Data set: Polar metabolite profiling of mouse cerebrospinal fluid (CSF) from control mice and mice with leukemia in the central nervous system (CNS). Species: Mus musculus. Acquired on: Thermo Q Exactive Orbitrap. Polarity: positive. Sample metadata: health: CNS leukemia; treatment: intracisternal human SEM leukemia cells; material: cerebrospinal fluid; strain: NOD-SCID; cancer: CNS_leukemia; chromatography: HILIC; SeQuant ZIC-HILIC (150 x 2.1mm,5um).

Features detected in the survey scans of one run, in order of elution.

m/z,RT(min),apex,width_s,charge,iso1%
149.013,0.19,1.9e5,54,-,-
74.092,0.21,1.7e5,10,-,-
88.076,0.24,1.3e6,15,-,-
115.123,0.29,2.1e6,18,-,-
233.914,0.34,1.5e5,27,-,-
235.913,0.36,1.4e5,25,-,-
74.113,0.41,2.9e5,24,-,-
118.086,0.51,2.5e6,27,-,-
88.076,0.54,1.2e6,33,-,-
300.168,0.54,2.3e5,61,-,-
145.985,0.54,1.8e5,91,-,-
74.098,0.66,1.2e6,7,-,-
154.990,0.76,2.7e5,18,-,-
88.076,1.01,1.0e6,50,-,-
272.137,1.09,2.0e5,78,-,-
120.065,1.12,7.6e5,85,-,-
74.113,1.23,1.6e5,27,-,-
74.079,1.34,1.6e5,23,-,-
74.113,1.56,1.5e5,20,-,-
74.098,1.58,2.5e5,21,-,-
288.938,1.61,1.8e5,10,-,-
491.795,1.64,1.2e6,13,2,59
328.199,1.64,9.2e5,11,3,59
379.208,1.64,7.9e5,10,2,47
309.523,1.64,6.7e5,10,3,51
384.581,1.64,5.2e5,11,3,69
520.798,1.64,2.8e5,10,2,49
417.919,1.64,2.4e5,10,-,-
347.534,1.64,1.8e5,8,3,61
441.787,1.66,1.7e6,13,2,51
294.860,1.66,1.4e6,11,3,42
357.213,1.66,1.4e6,10,2,36
484.787,1.66,1.4e6,11,2,57
776.229,1.66,1.0e6,13,1,76
323.527,1.66,8.9e5,11,3,62
463.781,1.66,8.4e5,13,2,51
925.269,1.66,4.9e5,16,1,81
223.487,1.66,2.7e5,11,3,58
351.242,1.66,2.7e5,10,-,-
425.773,1.66,2.4e5,8,-,-
